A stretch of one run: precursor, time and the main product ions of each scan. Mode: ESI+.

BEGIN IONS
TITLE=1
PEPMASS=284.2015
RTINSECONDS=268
158.0605 60
159.0670 100
162.0532 48
172.0747 41
175.0626 26
176.0687 21
183.0668 29
184.0737 73
186.0593 42
198.0910 87
199.0983 20
212.1047 31
240.1340 25
284.2012 37
END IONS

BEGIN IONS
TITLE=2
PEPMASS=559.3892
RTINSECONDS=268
173.0813 4
270.1848 53
271.1876 26
272.2007 100
273.2073 23
274.1801 7
285.1990 4
286.1768 13
287.1825 7
288.1983 70
289.2018 17
289.3320 5
305.2109 4
552.6895 4
END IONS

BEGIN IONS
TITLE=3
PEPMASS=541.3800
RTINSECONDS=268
159.0583 3
172.0765 3
186.0883 4
270.1851 100
271.1888 15
271.2990 3
272.2010 99
273.1975 14
274.1984 3
286.1735 3
288.1893 3
289.2236 3
429.9956 3
433.4921 3
END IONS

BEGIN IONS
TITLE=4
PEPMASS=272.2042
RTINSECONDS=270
130.0628 1
159.0688 31
160.0726 5
168.0793 3
172.0767 17
173.0811 3
175.0639 1
184.0760 18
185.0826 12
186.0902 5
198.0901 2
199.0962 1
270.1879 33
272.2036 100
END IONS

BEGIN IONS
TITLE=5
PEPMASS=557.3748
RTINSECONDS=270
159.0668 5
203.1029 5
270.1874 89
271.1889 14
272.2026 100
273.2079 17
286.1831 20
287.1833 10
288.1968 69
289.2032 14
290.9067 4
374.2375 4
403.1738 4
427.1987 4
END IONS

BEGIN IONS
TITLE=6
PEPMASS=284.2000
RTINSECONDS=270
146.0611 28
158.0609 34
159.0682 88
160.0737 20
162.0566 35
172.0756 64
174.0519 25
175.0597 37
183.0692 62
184.0754 91
185.0842 31
188.0728 25
198.0902 100
284.1968 36
END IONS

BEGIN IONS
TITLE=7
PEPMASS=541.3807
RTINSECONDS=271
159.0633 7
183.0663 5
184.0768 3
218.1418 3
234.1858 3
270.1853 100
271.1879 13
272.1998 61
273.2050 9
286.1838 3
287.1884 5
288.1984 37
289.2023 11
352.1082 5
END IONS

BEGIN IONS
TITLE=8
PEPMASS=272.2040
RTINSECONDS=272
158.0603 1
159.0685 22
160.0729 3
168.0813 2
169.0816 1
172.0757 15
173.0834 3
175.0626 2
184.0766 18
185.0818 9
186.0887 3
198.0901 1
270.1863 26
272.2031 100
END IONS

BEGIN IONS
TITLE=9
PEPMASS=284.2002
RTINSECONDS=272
158.0592 28
159.0676 50
160.0735 17
162.0543 15
172.0737 24
175.0628 22
183.0706 17
184.0749 88
185.0824 28
186.0595 17
188.0683 15
198.0914 100
199.0988 18
212.1098 19
END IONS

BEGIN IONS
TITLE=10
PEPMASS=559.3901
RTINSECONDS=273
160.0699 3
186.0713 4
270.1873 58
271.1927 17
272.2025 100
273.2050 18
274.2090 5
286.1803 25
287.1855 5
288.1969 82
289.2032 14
382.4701 5
404.4934 4
480.1657 4
END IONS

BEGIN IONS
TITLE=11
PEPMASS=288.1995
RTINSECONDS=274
146.0589 4
158.0593 7
159.0685 42
160.0724 4
162.0552 12
172.0754 11
175.0624 10
176.0685 4
183.0674 4
184.0755 13
186.0893 11
198.0916 10
286.1815 19
288.1974 100
END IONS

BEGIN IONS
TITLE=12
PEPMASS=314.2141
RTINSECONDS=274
159.0681 28
160.0749 16
172.0745 32
175.0655 12
176.0726 12
184.0742 17
185.0818 18
186.0889 16
188.0727 16
196.0780 16
197.0776 15
216.1068 13
312.2009 15
314.2105 100
END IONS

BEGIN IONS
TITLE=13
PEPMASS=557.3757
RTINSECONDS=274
159.0630 4
185.0771 5
199.0893 3
270.1873 100
271.1874 17
272.2010 50
273.2079 4
284.2025 3
286.1805 46
287.1842 15
288.1934 60
289.1987 7
298.2112 6
300.8501 3
END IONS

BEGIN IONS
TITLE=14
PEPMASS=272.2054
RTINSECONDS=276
158.0609 1
159.0694 37
160.0723 5
168.0814 3
169.0852 1
172.0768 19
173.0806 5
184.0764 27
185.0833 13
186.0901 5
187.0930 1
198.0907 2
270.1875 35
272.2036 100
END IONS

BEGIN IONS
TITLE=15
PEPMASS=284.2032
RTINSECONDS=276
146.0599 14
158.0590 23
159.0673 57
160.0757 20
162.0526 14
172.0753 37
176.0688 14
183.0701 18
184.0765 100
185.0834 17
186.0585 26
198.0902 94
226.1227 16
284.2011 53
END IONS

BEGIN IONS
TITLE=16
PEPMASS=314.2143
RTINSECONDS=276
158.0578 15
159.0680 36
162.0498 10
172.0751 38
173.0811 10
175.0576 13
176.0698 15
184.0739 18
185.0796 13
188.0708 18
196.0719 10
198.0903 11
296.1902 18
314.2122 100
END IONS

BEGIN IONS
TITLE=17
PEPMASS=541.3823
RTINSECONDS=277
159.0732 1
185.0820 2
270.1847 77
271.1899 13
272.2010 100
273.2068 14
419.1769 1
END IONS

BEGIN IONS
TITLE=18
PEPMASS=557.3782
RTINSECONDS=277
162.0511 3
203.1023 3
252.2742 3
270.1854 79
271.1856 21
272.2022 100
273.2055 8
284.1994 13
285.2049 4
286.1808 42
287.1925 3
288.1955 62
289.2013 10
298.2166 5
END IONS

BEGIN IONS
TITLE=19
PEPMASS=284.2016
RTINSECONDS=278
146.0599 14
158.0629 14
159.0678 28
162.0564 12
172.0753 21
174.0554 15
175.0619 22
183.0688 21
184.0768 89
185.0842 18
186.0582 20
188.0729 12
198.0923 100
240.1395 11
END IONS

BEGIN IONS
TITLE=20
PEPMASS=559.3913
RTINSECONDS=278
162.0593 5
168.0120 2
171.0661 2
270.1815 11
271.1930 5
272.2008 100
273.2043 17
274.2052 4
286.1801 24
287.1836 9
288.1961 40
289.2023 10
298.2155 5
445.3698 2
END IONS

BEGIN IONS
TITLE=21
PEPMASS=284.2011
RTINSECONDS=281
158.0593 21
159.0667 67
162.0565 24
172.0764 44
174.0535 23
175.0627 66
183.0647 17
184.0720 55
185.0846 27
186.0576 100
188.0724 18
198.0916 72
212.1068 20
284.2033 33
END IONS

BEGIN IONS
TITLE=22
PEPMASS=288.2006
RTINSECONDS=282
158.0601 4
159.0695 40
160.0724 4
162.0557 8
172.0761 14
173.0812 2
175.0627 7
176.0687 2
186.0907 13
188.0712 2
214.1232 2
270.1851 2
286.1852 3
288.1989 100
END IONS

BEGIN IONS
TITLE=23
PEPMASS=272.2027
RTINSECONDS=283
130.0622 3
159.0663 32
160.0786 6
168.0846 4
172.0777 28
173.0825 3
175.0638 4
177.0450 5
184.0765 28
185.0819 12
186.0854 5
199.0984 2
270.1867 14
272.2016 100
END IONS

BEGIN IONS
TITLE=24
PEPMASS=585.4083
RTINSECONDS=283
159.0711 3
170.0009 3
215.1020 4
270.2008 3
272.1962 7
287.1837 4
288.1990 26
289.1994 7
296.2082 12
297.1999 4
298.2175 100
299.2213 21
300.2055 5
361.1352 3
END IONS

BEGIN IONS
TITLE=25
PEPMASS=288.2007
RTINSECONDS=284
158.0611 5
159.0693 53
160.0718 5
162.0551 11
172.0756 15
173.0811 3
175.0633 10
176.0683 3
186.0912 13
188.0710 3
200.1063 2
270.1853 3
286.1838 3
288.1989 100
END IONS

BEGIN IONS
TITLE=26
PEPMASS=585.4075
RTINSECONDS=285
159.0630 5
161.0143 4
172.0742 4
218.8669 4
288.1965 31
290.1890 4
296.1868 6
297.2044 14
298.2177 100
299.2260 21
300.2007 4
314.2109 4
549.2929 4
583.4277 4
END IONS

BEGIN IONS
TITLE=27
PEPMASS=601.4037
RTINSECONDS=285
159.0668 8
188.0759 8
210.1850 9
216.1033 6
224.1126 7
288.1961 100
289.2011 15
296.0162 7
296.1698 6
308.3367 7
312.1989 9
314.2140 91
315.2115 34
316.2325 6
END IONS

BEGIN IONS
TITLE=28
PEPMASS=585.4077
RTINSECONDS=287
172.0730 4
220.0473 4
254.1408 4
272.3394 4
286.2032 5
288.1987 53
289.2002 23
296.2054 34
297.2040 5
298.2173 100
299.2202 14
314.2271 5
330.8729 3
582.3730 4
END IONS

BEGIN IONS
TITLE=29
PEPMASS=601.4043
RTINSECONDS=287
123.0784 7
216.1034 6
228.0806 6
273.2026 7
285.8298 5
288.1928 45
289.1949 19
298.2027 5
299.2273 5
312.2073 9
314.2120 100
315.2181 23
316.2213 5
365.1679 4
END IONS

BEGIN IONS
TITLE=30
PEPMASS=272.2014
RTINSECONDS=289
157.1078 3
159.0627 7
160.0735 8
160.8609 4
172.0779 9
175.0655 11
182.0586 5
184.0768 31
185.0812 11
186.0831 5
188.0715 5
200.0711 4
270.1875 19
272.2021 100
END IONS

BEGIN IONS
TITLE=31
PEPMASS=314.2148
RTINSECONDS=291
146.0605 10
158.0605 16
159.0680 38
160.0736 8
162.0549 8
172.0739 22
175.0616 11
176.0673 8
184.0761 15
186.0871 8
188.0692 10
198.0907 10
202.0869 9
314.2112 100
END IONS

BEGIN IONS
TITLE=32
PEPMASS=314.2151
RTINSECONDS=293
158.0586 19
159.0675 44
162.0549 11
172.0750 34
175.0614 17
176.0716 9
184.0749 22
185.0816 8
188.0697 13
198.0902 12
200.1036 9
296.1997 9
312.2277 13
314.2112 100
END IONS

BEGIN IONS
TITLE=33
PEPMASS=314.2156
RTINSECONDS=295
158.0591 19
159.0675 42
160.0732 11
162.0556 9
172.0762 33
173.0829 6
174.0556 8
175.0625 14
176.0707 7
184.0754 13
188.0726 9
198.0941 8
216.1042 7
314.2115 100
END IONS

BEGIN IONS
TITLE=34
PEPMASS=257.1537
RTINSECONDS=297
104.0492 53
160.0774 56
170.0506 100
172.0764 69
174.0513 78
175.0685 44
184.0763 78
186.0626 92
189.0561 61
198.9184 61
240.1335 56
END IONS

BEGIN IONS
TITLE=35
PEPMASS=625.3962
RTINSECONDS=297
86.0607 6
208.0373 7
230.1160 8
287.1782 5
288.1944 6
296.2025 5
300.2422 6
312.1996 6
313.1985 5
314.2102 100
315.2133 14
493.2415 6
623.3067 6
625.3917 39
END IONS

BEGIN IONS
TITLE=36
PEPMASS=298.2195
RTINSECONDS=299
158.0620 3
159.0678 36
160.0742 8
168.0777 4
172.0763 40
173.0821 7
183.0699 3
184.0745 24
185.0843 14
186.0909 6
198.0885 5
210.0882 5
296.2021 5
298.2189 100
END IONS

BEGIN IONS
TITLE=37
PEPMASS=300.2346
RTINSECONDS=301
159.0686 20
160.0741 2
168.0841 2
170.0591 1
172.0750 19
173.0787 5
174.0932 1
184.0758 23
185.0836 7
186.0929 3
198.0925 2
199.0950 1
298.2167 43
300.2342 100
END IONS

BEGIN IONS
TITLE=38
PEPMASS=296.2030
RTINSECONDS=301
159.0681 32
160.0776 8
168.0819 9
172.0739 30
173.0813 12
183.0676 16
184.0759 100
185.0823 63
186.0910 31
196.0826 14
198.0866 11
199.1014 7
210.0932 22
296.2038 30
END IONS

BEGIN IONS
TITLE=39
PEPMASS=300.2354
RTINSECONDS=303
158.0565 2
159.0683 21
160.0742 2
162.0542 1
168.0798 3
172.0765 16
173.0822 3
184.0759 14
185.0834 7
186.0900 6
199.0947 1
228.1331 1
298.2172 38
300.2337 100
END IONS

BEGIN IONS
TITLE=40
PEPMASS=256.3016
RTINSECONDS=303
146.0602 10
149.1032 6
170.1007 9
175.0677 9
186.0516 5
189.0038 12
198.9366 12
200.0710 8
202.0866 6
216.9476 11
231.0358 9
252.9433 9
256.2993 100
END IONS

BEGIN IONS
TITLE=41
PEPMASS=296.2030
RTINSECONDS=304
158.0608 8
159.0679 34
160.0744 5
168.0809 13
172.0761 24
173.0850 8
184.0764 100
185.0856 35
186.0929 5
196.0769 11
198.0889 9
210.0928 15
211.1003 9
212.1089 6
END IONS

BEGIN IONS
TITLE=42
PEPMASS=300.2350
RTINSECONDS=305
146.0522 1
159.0673 21
160.0701 4
172.0755 12
173.0827 6
184.0755 12
185.0835 7
186.0969 3
198.0921 1
199.0981 2
212.1042 1
226.1207 1
298.2163 34
300.2334 100
END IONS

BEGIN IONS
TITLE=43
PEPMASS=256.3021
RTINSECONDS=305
154.0624 6
167.1126 9
175.0573 9
184.0719 5
186.0580 22
195.1160 8
216.9191 5
234.9465 6
256.2998 100
END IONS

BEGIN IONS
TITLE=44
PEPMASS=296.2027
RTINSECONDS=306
111.0415 6
159.0656 22
161.0951 7
168.0822 16
170.0671 7
172.0761 73
183.0700 6
184.0763 100
185.0818 68
186.0947 9
194.0668 6
198.0874 19
210.0918 8
296.2030 16
END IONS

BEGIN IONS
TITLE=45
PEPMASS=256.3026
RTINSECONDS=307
146.0598 19
158.1156 7
160.0773 7
172.0762 8
186.0583 6
202.0861 5
256.3008 100
END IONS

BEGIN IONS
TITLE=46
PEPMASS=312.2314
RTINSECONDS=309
146.0608 17
159.0708 33
160.0762 23
172.0770 40
174.0564 22
175.0620 59
176.0711 20
183.0649 18
184.0756 43
188.0726 26
198.0860 23
226.1193 13
310.2166 22
312.2287 100
END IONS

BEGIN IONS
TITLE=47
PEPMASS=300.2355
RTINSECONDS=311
158.0594 1
159.0690 24
160.0713 4
168.0813 1
172.0753 16
173.0803 3
184.0759 23
185.0827 11
186.0911 3
198.0921 2
215.1301 1
228.1387 1
298.2186 45
300.2348 100
END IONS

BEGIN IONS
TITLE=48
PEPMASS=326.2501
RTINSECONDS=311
95.0716 3
159.0684 16
160.0771 11
172.0761 54
173.0786 11
183.0668 6
184.0749 21
185.0826 5
186.0905 8
198.0915 11
199.1024 5
296.2030 3
324.2330 33
326.2471 100
END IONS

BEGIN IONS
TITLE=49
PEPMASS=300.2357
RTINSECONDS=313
158.0578 1
159.0690 22
160.0737 3
168.0818 2
172.0767 16
173.0812 2
184.0759 10
185.0831 6
186.0921 3
187.0953 1
198.0908 1
214.1260 1
298.2170 22
300.2337 100
END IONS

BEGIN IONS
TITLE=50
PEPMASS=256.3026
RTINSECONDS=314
144.0641 8
149.0487 9
174.0554 6
176.0795 6
184.0765 9
186.0563 13
198.9186 5
199.0624 7
201.0820 6
207.1100 8
256.3006 100
END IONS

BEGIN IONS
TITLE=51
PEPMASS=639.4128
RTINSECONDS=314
186.0882 6
268.1720 8
274.1305 5
287.1460 9
303.1431 11
314.2169 6
324.2283 5
331.1782 12
347.1445 5
349.2476 5
360.1789 6
400.8472 5
495.3393 8
639.4114 100
END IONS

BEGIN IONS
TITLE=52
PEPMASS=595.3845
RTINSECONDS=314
142.0591 10
175.0576 7
186.0882 7
214.1122 7
230.1162 9
238.1821 8
243.1161 10
300.2404 21
301.2434 13
315.2161 11
316.2231 24
317.2382 16
326.2442 7
595.3829 100
END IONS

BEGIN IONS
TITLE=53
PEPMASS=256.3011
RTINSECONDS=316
146.0601 5
147.0710 7
175.0576 18
176.0711 5
186.0505 6
188.1460 4
198.0834 7
208.1203 6
214.1309 6
216.9288 4
252.2746 6
256.3013 100
END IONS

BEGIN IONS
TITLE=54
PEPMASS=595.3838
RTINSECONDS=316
212.1116 4
215.0833 5
221.1076 4
288.1947 9
295.0850 5
300.2161 6
316.2380 18
317.2423 5
347.1259 5
375.1871 5
432.6565 6
509.2386 6
510.2748 6
595.3818 100
END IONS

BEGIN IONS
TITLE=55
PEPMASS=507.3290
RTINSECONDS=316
85.0291 3
93.0687 3
95.0898 4
97.0649 7
107.0879 6
109.0919 4
111.1216 4
135.1186 36
153.1284 100
154.1329 13
171.1388 42
172.1413 7
189.1536 4
507.3296 23
END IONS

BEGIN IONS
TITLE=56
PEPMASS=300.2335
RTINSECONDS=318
106.0746 7
132.0762 8
159.0652 36
172.0803 32
173.0862 12
184.0746 18
186.0822 12
209.1423 7
212.1118 10
214.0883 15
242.1474 6
298.2137 41
298.3506 7
300.2316 100
END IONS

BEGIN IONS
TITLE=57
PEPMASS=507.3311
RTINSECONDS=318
81.0739 4
83.0891 5
93.0687 4
97.0645 13
109.1025 6
111.0857 8
135.1167 25
142.0638 6
153.1285 52
154.1254 10
155.0691 5
171.1383 30
475.1917 5
507.3264 100
END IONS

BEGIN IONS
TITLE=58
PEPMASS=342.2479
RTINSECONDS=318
130.0695 6
159.0662 31
160.0725 6
162.0536 8
172.0766 16
175.0605 11
198.0925 6
199.0985 12
214.1096 8
244.1352 8
304.2208 6
324.2334 10
340.2373 9
342.2446 100
END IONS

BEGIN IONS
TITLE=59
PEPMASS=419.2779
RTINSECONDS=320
115.9645 7
210.0927 6
267.9602 9
273.0228 9
286.1855 6
289.0143 29
290.0182 6
291.0040 5
293.9254 5
300.0063 10
307.0196 12
308.0189 6
333.9888 5
419.2759 100
END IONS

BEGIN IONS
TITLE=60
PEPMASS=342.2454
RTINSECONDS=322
159.0666 27
162.0573 11
172.0807 23
173.0891 5
184.0752 18
186.0887 7
196.0789 5
198.0922 12
200.1069 7
228.1382 12
324.2428 8
325.2351 11
340.2283 10
342.2439 100
END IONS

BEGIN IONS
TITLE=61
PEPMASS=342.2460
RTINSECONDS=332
158.0677 7
159.0673 31
162.0512 8
172.0790 35
173.0747 11
175.0629 23
176.0709 10
184.0737 12
198.0887 8
214.1306 7
324.2357 30
325.2273 8
340.2387 9
342.2438 100
END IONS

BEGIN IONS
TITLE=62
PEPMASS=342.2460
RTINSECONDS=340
132.0395 24
146.0600 19
159.0695 100
172.0765 23
173.0832 37
175.0869 20
186.0882 23
188.0657 19
200.1069 28
213.0781 19
228.1177 19
258.1703 24
296.2905 19
340.2497 20
END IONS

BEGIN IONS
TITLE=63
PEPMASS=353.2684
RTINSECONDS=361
102.0887 13
121.1065 14
159.0679 25
160.0719 15
162.9859 14
172.0778 100
173.0866 24
174.0892 12
186.0908 20
214.1123 15
274.2679 10
299.1944 13
337.3275 15
END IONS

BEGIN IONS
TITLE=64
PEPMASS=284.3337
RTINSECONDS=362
146.0602 30
147.0633 12
159.1275 17
173.0647 13
175.0600 28
176.0627 18
183.0712 14
186.0570 100
188.0737 14
193.0740 15
208.0928 12
226.1116 14
235.1522 12
284.3308 53
END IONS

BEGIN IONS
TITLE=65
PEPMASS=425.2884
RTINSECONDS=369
147.1172 7
202.1045 8
232.9773 8
275.0070 6
289.0000 12
290.0044 7
294.9424 6
307.0229 9
333.3236 7
351.3304 10
405.2746 8
425.2832 100
END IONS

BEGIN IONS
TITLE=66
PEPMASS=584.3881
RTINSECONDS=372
215.1297 65
221.1357 56
233.0550 81
279.1553 53
313.0927 100
314.2065 81
341.1306 63
437.3220 60
457.3130 67
563.3570 56
564.3630 67
566.4281 63
567.4562 65
571.9138 63
END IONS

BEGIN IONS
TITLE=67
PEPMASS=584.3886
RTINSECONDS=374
83.0832 7
177.1129 16
241.1324 7
265.1816 10
270.1768 9
286.1855 8
287.2540 7
296.1918 7
313.1145 8
341.3194 8
413.2178 7
439.2307 7
563.3702 11
584.3842 100
END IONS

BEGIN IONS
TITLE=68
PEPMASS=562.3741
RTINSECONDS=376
181.1567 8
194.1561 5
198.2182 4
287.1248 5
291.2763 4
303.1879 5
343.2419 4
351.1518 5
373.1530 4
396.2159 5
443.3821 4
461.0565 4
504.2458 6
562.3730 100
END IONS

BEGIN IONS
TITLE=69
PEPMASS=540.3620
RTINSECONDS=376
105.1119 34
206.1024 31
214.1217 40
283.2733 41
284.1945 25
286.1895 29
300.2097 23
300.2870 29
340.3195 100
341.3198 29
367.3640 27
402.2910 31
537.5513 17
538.7976 47
END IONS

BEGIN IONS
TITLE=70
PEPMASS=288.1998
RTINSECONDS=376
146.0587 12
147.0634 7
159.0657 18
173.0759 5
175.0631 48
186.0557 50
188.0702 22
189.0880 6
197.0802 5
198.0888 7
201.0773 6
272.2009 6
286.1830 27
288.2009 100
END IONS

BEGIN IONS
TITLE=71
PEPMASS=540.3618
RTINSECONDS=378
84.0915 3
102.0887 4
103.0959 3
170.0675 3
217.0792 4
258.1502 3
283.2604 12
286.1859 3
298.1260 3
314.2073 3
340.3248 13
525.2718 4
538.3185 5
540.3557 100
END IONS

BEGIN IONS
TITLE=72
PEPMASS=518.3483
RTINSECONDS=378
247.1380 7
247.2483 7
252.0521 7
259.1548 8
260.2070 11
306.1473 7
347.3400 7
394.2011 7
407.1767 9
458.3779 7
465.8317 7
515.3873 11
516.2681 10
518.3483 100
END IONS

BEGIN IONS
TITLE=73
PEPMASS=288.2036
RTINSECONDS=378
146.0592 17
147.0666 6
159.0632 6
162.0515 9
174.0621 7
175.0652 38
184.0767 6
186.0523 26
187.0636 6
188.0768 9
272.1953 7
273.2021 6
286.1773 41
288.2015 100
END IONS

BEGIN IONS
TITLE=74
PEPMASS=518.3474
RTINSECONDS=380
144.0795 6
174.0724 5
176.0712 4
188.0762 4
221.2404 4
243.1262 5
260.1613 4
266.1688 5
437.3496 4
475.3446 6
481.3391 4
515.4023 7
516.4852 4
518.3434 100
END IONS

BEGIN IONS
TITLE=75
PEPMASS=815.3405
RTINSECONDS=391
116.0495 23
140.1426 11
172.1167 50
173.1151 6
174.1095 5
282.1994 5
285.0316 15
339.2820 8
384.0670 7
439.1313 100
440.1384 16
441.1299 59
443.1444 6
454.3203 8
END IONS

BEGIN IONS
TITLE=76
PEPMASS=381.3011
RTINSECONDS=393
146.0372 28
147.1098 42
159.0692 79
172.0744 100
173.0789 55
184.0768 40
191.1834 30
197.1966 42
209.1886 46
251.2434 36
256.1619 37
287.0277 28
303.3037 28
324.3386 46
END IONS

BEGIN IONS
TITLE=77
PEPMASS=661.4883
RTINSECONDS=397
151.1415 12
215.1301 11
218.1133 8
260.1612 8
274.1940 9
307.0176 7
439.2176 8
491.2623 7
561.4151 8
613.3541 7
659.2947 5
661.4861 100
END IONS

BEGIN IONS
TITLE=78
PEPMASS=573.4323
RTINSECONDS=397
99.0907 8
163.1487 7
283.0993 6
284.1772 7
286.1716 15
287.1786 7
288.1989 14
414.2034 7
457.2456 6
465.2401 6
537.3573 8
553.4842 7
571.3383 8
573.4342 100
END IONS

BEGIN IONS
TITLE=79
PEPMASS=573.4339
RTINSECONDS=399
186.0621 6
196.0701 4
260.1611 4
268.1689 5
272.2026 6
281.2041 5
285.1729 7
286.1807 8
311.1750 4
312.3004 4
351.1036 5
391.8504 4
539.6851 5
573.4330 100
END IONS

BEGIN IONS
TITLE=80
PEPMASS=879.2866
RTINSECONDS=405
116.0525 10
172.1156 19
173.1205 2
174.1117 2
268.0325 2
286.0344 7
288.0369 2
395.1645 1
471.1059 100
472.1064 21
473.1029 37
474.1075 7
475.0983 2
817.1895 1
END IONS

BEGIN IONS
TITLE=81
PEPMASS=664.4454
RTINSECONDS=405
185.0809 10
197.0709 10
259.1749 11
260.1506 12
261.1756 12
305.2329 12
333.1840 12
372.2787 14
377.2143 10
439.2171 15
441.2098 10
643.9072 13
661.4719 11
664.4448 100
END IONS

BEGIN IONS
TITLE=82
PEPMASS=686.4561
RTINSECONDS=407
133.0965 9
144.0796 14
162.0596 11
177.1149 18
198.1374 12
307.1407 9
330.8964 8
354.3001 11
469.3187 8
549.4904 21
578.1052 9
650.4266 12
683.4045 7
686.4553 100
END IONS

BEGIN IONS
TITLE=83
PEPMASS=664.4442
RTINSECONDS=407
166.1093 10
184.0766 6
204.0850 8
232.1320 8
288.1992 10
313.2589 6
377.2768 9
404.3007 10
407.3310 8
439.2027 11
495.2675 26
496.2690 6
551.3187 9
664.4424 100
END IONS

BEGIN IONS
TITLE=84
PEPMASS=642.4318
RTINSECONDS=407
144.0760 6
177.1130 12
261.1698 5
273.1713 4
284.2697 4
322.8871 5
420.8982 4
530.7642 4
599.4323 5
601.3064 4
639.5367 4
640.4031 6
640.9194 6
642.4267 100
END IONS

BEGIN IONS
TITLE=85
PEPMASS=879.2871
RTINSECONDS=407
116.0523 11
128.1435 1
172.1154 23
173.1236 2
174.1107 1
268.0190 1
286.0374 5
288.0340 2
395.1595 1
471.1061 100
472.1064 16
473.1028 44
474.1044 8
475.1016 2
END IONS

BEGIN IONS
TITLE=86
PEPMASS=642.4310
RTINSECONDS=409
144.0796 4
204.0983 4
257.0759 3
263.2030 3
283.2604 6
288.2166 4
300.3753 4
301.1491 4
514.4014 3
545.3718 3
572.4335 4
590.3997 3
640.8871 4
642.4252 100
END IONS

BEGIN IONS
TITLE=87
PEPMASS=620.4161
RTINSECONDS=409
89.0727 5
90.9777 5
99.0653 5
133.0891 5
164.1272 5
177.1046 5
183.1956 5
188.1111 5
268.2632 5
288.2166 4
293.7072 4
383.3053 5
418.3260 5
620.4127 100
END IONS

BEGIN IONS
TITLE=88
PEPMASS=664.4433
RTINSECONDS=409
156.0788 5
172.1185 5
196.1238 5
200.0891 5
276.9240 5
286.1786 8
378.2059 5
383.1374 8
439.2044 8
495.2618 8
597.4053 6
608.4077 5
622.4012 5
664.4355 100
END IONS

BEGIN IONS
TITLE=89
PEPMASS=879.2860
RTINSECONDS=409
116.0528 11
128.1438 2
172.1154 27
173.1205 3
286.0370 6
288.0277 1
471.1061 100
472.1065 21
473.1038 39
474.1051 8
475.1002 2
END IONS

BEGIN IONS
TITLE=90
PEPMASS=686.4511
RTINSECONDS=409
123.1209 13
209.0502 11
214.1217 13
226.2459 13
286.1813 13
288.1892 12
298.1039 12
312.1880 15
334.3723 13
354.3001 17
528.4026 15
549.4971 12
642.4282 14
686.4434 100
END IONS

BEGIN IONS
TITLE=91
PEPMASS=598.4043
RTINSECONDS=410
133.0965 10
187.0984 10
204.0850 11
260.1716 17
272.2029 11
278.1345 8
289.1913 8
301.7357 13
341.3433 8
437.2296 10
481.2412 9
558.4290 9
596.2966 15
598.4009 100
END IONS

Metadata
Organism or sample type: Pseudomonas aeruginosa
Instrument: microTOF LC
Genotype: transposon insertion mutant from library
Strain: PA14
Extract: ethyl acetate/methanol
Study: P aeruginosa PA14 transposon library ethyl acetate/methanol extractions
